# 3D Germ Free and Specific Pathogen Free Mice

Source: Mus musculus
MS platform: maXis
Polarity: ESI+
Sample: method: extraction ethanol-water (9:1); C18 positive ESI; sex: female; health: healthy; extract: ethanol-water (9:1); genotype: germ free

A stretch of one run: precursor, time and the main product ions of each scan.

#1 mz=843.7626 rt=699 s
ms2 <- data.frame(x = c(80.966, 187.121, 216.963, 229.211, 258.204, 420.325, 420.969, 437.227, 605.926, 649.624, 762.772, 784.729, 841.810, 843.758),
  h = c(0.18, 0.15, 0.24, 0.21, 0.18, 0.15, 0.16, 0.19, 0.15, 0.16, 0.19, 0.20, 0.16, 1.00))

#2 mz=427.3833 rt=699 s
ms2 <- data.frame(x = c(86.069, 123.106, 140.103, 140.989, 161.043, 175.041, 178.045, 184.922, 229.118, 259.173, 371.231, 387.051, 424.890, 427.383),
  h = c(0.17, 0.16, 0.17, 0.30, 0.17, 0.16, 0.15, 0.27, 0.18, 0.15, 0.15, 0.19, 0.19, 1.00))

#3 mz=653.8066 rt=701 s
ms2 <- data.frame(x = c(148.111, 163.177, 192.216, 217.015, 218.203, 262.215, 264.227, 265.234, 282.248, 343.264, 515.236, 520.484, 546.637, 651.720),
  h = c(0.12, 0.14, 0.48, 0.12, 0.11, 0.12, 1.00, 0.23, 0.17, 0.12, 0.13, 0.12, 0.14, 0.11))

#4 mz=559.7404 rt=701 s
ms2 <- data.frame(x = c(80.985, 109.146, 124.140, 169.114, 179.140, 225.127, 227.133, 265.064, 301.304, 319.354, 457.463, 502.369, 515.526, 559.741),
  h = c(0.15, 0.11, 0.13, 0.17, 0.15, 0.13, 0.11, 0.12, 0.13, 0.13, 0.17, 0.13, 0.15, 1.00))

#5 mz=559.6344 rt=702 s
ms2 <- data.frame(x = c(117.018, 135.032, 185.048, 221.109, 275.182, 303.273, 319.948, 320.934, 383.245, 429.297, 449.398, 557.565, 557.600, 559.634),
  h = c(0.15, 0.14, 0.15, 0.17, 0.17, 0.17, 0.16, 0.18, 0.15, 0.16, 0.16, 0.15, 0.19, 1.00))

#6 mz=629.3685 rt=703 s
ms2 <- data.frame(x = c(115.111, 142.959, 216.887, 218.920, 231.088, 232.136, 287.181, 376.965, 478.370, 563.467, 613.082, 616.465, 626.518, 629.370),
  h = c(0.14, 0.14, 0.14, 0.14, 0.13, 0.15, 0.16, 0.14, 0.13, 0.21, 0.13, 0.16, 0.13, 1.00))

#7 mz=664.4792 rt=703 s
ms2 <- data.frame(x = c(106.970, 115.959, 130.158, 148.934, 225.079, 226.950, 311.291, 483.003, 517.372, 619.468, 661.456, 662.474, 662.917, 664.473),
  h = c(0.17, 0.16, 0.15, 0.17, 0.26, 0.26, 0.15, 0.16, 0.18, 0.15, 0.43, 0.32, 0.15, 1.00))

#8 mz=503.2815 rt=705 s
ms2 <- data.frame(x = c(165.129, 172.122, 184.892, 194.955, 197.029, 198.082, 289.171, 295.192, 371.167, 404.981, 431.239, 463.183, 501.417, 503.280),
  h = c(0.15, 0.11, 0.10, 0.15, 0.11, 0.12, 0.13, 0.15, 0.12, 0.10, 0.14, 0.10, 0.10, 1.00))

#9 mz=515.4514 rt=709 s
ms2 <- data.frame(x = c(90.996, 102.112, 139.066, 155.098, 205.093, 318.847, 321.965, 381.297, 435.074, 445.901, 453.693, 469.403, 472.481, 515.452),
  h = c(0.09, 0.10, 0.09, 0.11, 0.10, 0.10, 0.10, 0.10, 0.10, 0.10, 0.11, 0.12, 0.09, 1.00))

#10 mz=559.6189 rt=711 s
ms2 <- data.frame(x = c(82.962, 96.944, 223.050, 258.936, 271.127, 307.200, 326.894, 350.295, 457.467, 473.127, 507.942, 515.432, 557.542, 559.623),
  h = c(0.15, 0.20, 0.14, 0.15, 0.16, 0.14, 0.19, 0.15, 0.20, 0.16, 0.15, 0.36, 0.21, 1.00))

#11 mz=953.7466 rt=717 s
ms2 <- data.frame(x = c(363.223, 415.260, 563.351, 564.358, 619.421, 620.433, 621.441, 633.640, 675.504, 676.504, 729.451, 731.579, 785.526, 950.926),
  h = c(0.15, 0.19, 1.00, 0.17, 0.53, 0.24, 0.20, 0.15, 0.47, 0.40, 0.37, 0.37, 0.19, 0.15))

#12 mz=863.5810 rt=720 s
ms2 <- data.frame(x = c(101.097, 229.134, 261.172, 291.078, 311.110, 324.299, 366.160, 591.438, 746.656, 762.596, 860.759, 861.562, 861.710, 863.571),
  h = c(0.15, 0.14, 0.19, 0.14, 0.14, 0.14, 0.15, 0.14, 0.14, 0.15, 0.19, 0.33, 0.14, 1.00))

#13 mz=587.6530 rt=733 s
ms2 <- data.frame(x = c(89.077, 90.995, 121.127, 226.996, 231.209, 249.228, 251.206, 265.157, 319.201, 343.277, 469.463, 545.499, 585.544, 587.652),
  h = c(0.13, 0.16, 0.12, 0.17, 0.12, 0.11, 0.13, 0.12, 0.11, 0.11, 0.12, 0.12, 0.15, 1.00))

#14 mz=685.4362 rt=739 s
ms2 <- data.frame(x = c(87.044, 106.948, 115.077, 216.920, 239.092, 242.978, 283.940, 317.211, 346.878, 362.182, 447.369, 505.993, 616.535, 685.436),
  h = c(0.16, 0.17, 0.17, 0.40, 0.15, 0.14, 0.15, 0.17, 0.15, 0.15, 0.16, 0.15, 0.15, 1.00))

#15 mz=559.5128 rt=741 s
ms2 <- data.frame(x = c(90.975, 91.992, 151.103, 158.966, 164.003, 181.082, 182.897, 226.946, 305.931, 515.319, 516.320, 557.256, 557.375, 559.511),
  h = c(0.12, 0.10, 0.12, 0.10, 0.11, 0.10, 0.09, 0.16, 0.10, 0.17, 0.15, 0.13, 0.10, 1.00))

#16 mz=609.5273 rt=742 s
ms2 <- data.frame(x = c(74.067, 121.130, 158.995, 193.043, 327.133, 348.024, 351.068, 352.250, 355.256, 389.321, 437.366, 439.239, 471.454, 609.527),
  h = c(0.09, 0.11, 0.11, 0.11, 0.11, 0.11, 0.16, 0.10, 0.11, 0.11, 0.10, 0.10, 0.13, 1.00))

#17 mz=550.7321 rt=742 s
ms2 <- data.frame(x = c(107.105, 152.042, 157.086, 158.997, 165.959, 198.893, 269.090, 270.056, 357.207, 363.692, 365.043, 533.575, 543.549, 550.730),
  h = c(0.13, 0.10, 0.10, 0.23, 0.11, 0.09, 0.10, 0.10, 0.09, 0.12, 0.15, 0.12, 0.09, 1.00))

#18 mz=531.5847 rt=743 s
ms2 <- data.frame(x = c(133.020, 157.022, 158.991, 160.068, 176.097, 267.177, 299.200, 313.194, 319.243, 352.997, 385.413, 427.357, 523.566, 531.581),
  h = c(0.15, 0.11, 0.12, 0.10, 0.09, 0.10, 0.11, 0.09, 0.09, 0.09, 0.11, 0.09, 0.09, 1.00))

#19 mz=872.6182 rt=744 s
ms2 <- data.frame(x = c(87.048, 185.133, 200.119, 323.105, 362.160, 380.174, 382.879, 436.236, 509.321, 645.676, 812.601, 870.604, 870.877, 872.620),
  h = c(0.08, 0.08, 0.09, 0.10, 0.11, 0.08, 0.08, 0.10, 0.07, 0.10, 0.11, 0.09, 0.11, 1.00))

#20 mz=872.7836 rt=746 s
ms2 <- data.frame(x = c(82.961, 87.064, 204.956, 226.923, 229.185, 362.233, 378.212, 611.503, 703.632, 745.882, 756.994, 811.740, 870.763, 872.783),
  h = c(0.08, 0.08, 0.08, 0.09, 0.08, 0.11, 0.09, 0.09, 0.08, 0.10, 0.08, 0.09, 0.39, 1.00))

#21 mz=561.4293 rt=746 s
ms2 <- data.frame(x = c(111.105, 135.027, 185.106, 233.119, 275.214, 292.247, 337.050, 428.401, 513.486, 515.423, 559.484, 559.571, 559.620, 561.430),
  h = c(0.14, 0.14, 0.13, 0.14, 0.16, 0.13, 0.13, 0.17, 0.13, 0.22, 0.54, 0.25, 1.00, 0.97))

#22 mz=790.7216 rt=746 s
ms2 <- data.frame(x = c(174.986, 184.111, 200.154, 216.967, 226.989, 280.177, 289.227, 346.303, 351.291, 394.305, 609.989, 755.665, 788.782, 790.725),
  h = c(0.15, 0.25, 0.14, 0.17, 0.18, 0.14, 0.14, 0.14, 0.15, 0.15, 0.14, 0.15, 0.23, 1.00))

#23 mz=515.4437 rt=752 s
ms2 <- data.frame(x = c(80.964, 90.994, 184.928, 256.309, 274.333, 283.310, 311.353, 336.865, 469.401, 470.398, 512.599, 513.475, 513.615, 515.448),
  h = c(0.13, 0.15, 0.10, 0.13, 0.08, 0.11, 0.08, 0.11, 0.14, 0.09, 0.08, 0.09, 0.09, 1.00))

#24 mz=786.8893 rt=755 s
ms2 <- data.frame(x = c(124.136, 149.039, 184.143, 217.007, 251.195, 271.264, 277.028, 297.212, 321.344, 325.287, 406.444, 582.615, 784.883, 786.893),
  h = c(0.17, 0.14, 0.30, 0.13, 0.14, 0.18, 0.13, 0.13, 0.14, 0.15, 0.13, 0.13, 0.26, 1.00))

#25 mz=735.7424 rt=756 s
ms2 <- data.frame(x = c(118.141, 159.023, 184.146, 217.006, 219.260, 283.124, 345.346, 380.392, 397.182, 421.043, 483.194, 524.116, 731.841, 735.742),
  h = c(0.18, 0.19, 0.75, 0.20, 0.18, 0.19, 0.19, 0.18, 0.18, 0.19, 0.22, 0.18, 0.19, 1.00))

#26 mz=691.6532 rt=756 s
ms2 <- data.frame(x = c(87.064, 125.110, 226.995, 238.997, 311.178, 451.428, 467.361, 468.362, 577.496, 578.488, 579.499, 580.501, 689.637, 691.653),
  h = c(0.06, 0.06, 0.05, 0.05, 0.06, 0.06, 0.06, 0.06, 0.09, 0.06, 0.16, 0.05, 0.46, 1.00))

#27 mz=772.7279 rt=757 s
ms2 <- data.frame(x = c(222.206, 226.995, 264.916, 371.250, 378.273, 407.307, 415.310, 431.203, 480.434, 600.254, 633.700, 661.570, 731.657, 772.727),
  h = c(0.12, 0.12, 0.10, 0.12, 0.10, 0.12, 0.10, 0.10, 0.11, 0.10, 0.10, 0.14, 0.12, 1.00))

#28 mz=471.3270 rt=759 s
ms2 <- data.frame(x = c(90.981, 161.866, 177.015, 185.910, 202.893, 305.000, 323.824, 338.982, 343.222, 357.239, 401.000, 427.261, 469.394, 471.326),
  h = c(0.17, 0.12, 0.12, 0.13, 0.14, 0.17, 0.14, 0.19, 0.16, 0.15, 0.14, 0.14, 0.14, 1.00))

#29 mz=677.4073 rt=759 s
ms2 <- data.frame(x = c(147.863, 158.966, 173.151, 211.962, 317.183, 333.115, 341.137, 448.307, 475.276, 476.955, 652.955, 675.440, 675.542, 677.404),
  h = c(0.16, 0.20, 0.14, 0.14, 0.16, 0.15, 0.16, 0.16, 0.16, 0.14, 0.14, 0.28, 0.27, 1.00))

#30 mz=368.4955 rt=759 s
ms2 <- data.frame(x = c(78.016, 80.962, 85.117, 86.114, 95.104, 175.071, 184.923, 217.123, 226.999, 230.188, 302.239, 324.387, 325.389, 361.858),
  h = c(0.22, 0.30, 0.25, 0.24, 0.48, 0.24, 0.43, 0.28, 0.26, 0.25, 0.23, 1.00, 0.63, 0.22))

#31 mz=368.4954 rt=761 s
ms2 <- data.frame(x = c(90.992, 110.118, 158.997, 170.189, 175.068, 184.920, 185.927, 240.289, 244.060, 324.388, 325.392, 329.326, 334.258, 358.233),
  h = c(0.29, 0.26, 0.26, 0.26, 0.29, 0.26, 0.27, 0.28, 0.27, 1.00, 0.76, 0.30, 0.29, 0.26))

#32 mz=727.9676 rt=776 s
ms2 <- data.frame(x = c(90.977, 188.108, 293.212, 420.903, 452.362, 506.978, 513.921, 619.391, 644.980, 662.543, 685.434, 686.439, 725.143, 725.466),
  h = c(0.23, 0.14, 0.13, 0.15, 0.14, 0.14, 0.16, 0.14, 0.18, 0.18, 1.00, 0.20, 0.16, 0.15))

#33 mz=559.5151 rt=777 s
ms2 <- data.frame(x = c(135.002, 158.962, 181.088, 242.284, 255.000, 311.297, 325.906, 347.975, 349.984, 352.909, 362.344, 515.309, 536.391, 559.515),
  h = c(0.12, 0.15, 0.11, 0.12, 0.12, 0.12, 0.13, 0.15, 0.12, 0.12, 0.15, 0.19, 0.12, 1.00))

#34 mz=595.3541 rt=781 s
ms2 <- data.frame(x = c(87.982, 133.085, 199.912, 310.311, 312.385, 358.034, 372.973, 475.313, 484.406, 497.420, 537.392, 538.399, 539.400, 563.358),
  h = c(0.13, 0.16, 0.13, 0.14, 0.16, 0.16, 0.15, 0.16, 0.15, 0.16, 1.00, 0.59, 0.19, 0.14))

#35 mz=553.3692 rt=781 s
ms2 <- data.frame(x = c(181.967, 192.148, 269.097, 291.056, 300.998, 307.162, 309.137, 415.295, 488.219, 531.447, 550.629, 551.285, 551.360, 551.634),
  h = c(0.13, 0.12, 0.12, 0.11, 0.16, 0.13, 0.15, 0.12, 0.11, 0.13, 1.00, 0.11, 0.17, 0.62))

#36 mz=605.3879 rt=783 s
ms2 <- data.frame(x = c(169.112, 242.280, 371.187, 437.194, 515.319, 535.016, 537.399, 538.406, 539.398, 540.423, 557.511, 567.591, 603.417, 605.393),
  h = c(0.06, 0.07, 0.07, 0.07, 0.07, 0.08, 1.00, 0.27, 0.24, 0.08, 0.07, 0.09, 0.21, 0.10))

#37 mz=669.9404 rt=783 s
ms2 <- data.frame(x = c(87.053, 89.005, 117.095, 124.093, 158.156, 229.146, 343.126, 441.176, 524.461, 531.431, 537.397, 538.399, 626.999, 667.411),
  h = c(0.10, 0.10, 0.08, 0.09, 0.10, 0.10, 0.08, 0.11, 0.09, 0.08, 1.00, 0.20, 0.08, 0.09))

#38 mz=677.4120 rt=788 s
ms2 <- data.frame(x = c(60.040, 161.063, 322.377, 331.134, 358.959, 396.733, 404.176, 537.394, 538.394, 539.392, 539.656, 675.439, 675.553, 677.403),
  h = c(0.11, 0.11, 0.11, 0.11, 0.12, 0.12, 0.11, 0.61, 0.71, 0.29, 0.14, 0.19, 0.11, 1.00))

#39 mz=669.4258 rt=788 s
ms2 <- data.frame(x = c(139.908, 200.121, 214.156, 215.158, 328.322, 409.472, 489.320, 511.446, 536.521, 537.391, 538.392, 594.121, 667.402, 669.425),
  h = c(0.11, 0.12, 0.11, 0.08, 0.09, 0.08, 0.11, 0.09, 0.08, 1.00, 0.29, 0.08, 0.14, 0.16))

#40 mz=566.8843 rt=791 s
ms2 <- data.frame(x = c(90.979, 91.984, 158.963, 184.889, 186.062, 216.925, 226.951, 228.945, 251.135, 259.011, 373.166, 563.462, 564.595, 564.633),
  h = c(0.15, 0.13, 0.40, 0.07, 0.07, 0.09, 1.00, 0.11, 0.09, 0.09, 0.11, 0.07, 0.08, 0.08))

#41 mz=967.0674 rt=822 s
ms2 <- data.frame(x = c(173.089, 174.985, 266.918, 307.906, 338.905, 488.116, 598.685, 744.396, 769.421, 813.473, 922.010, 922.083, 923.012, 962.535),
  h = c(0.11, 0.10, 0.09, 0.10, 0.11, 0.11, 0.10, 0.11, 0.09, 0.12, 1.00, 0.16, 0.52, 0.09))
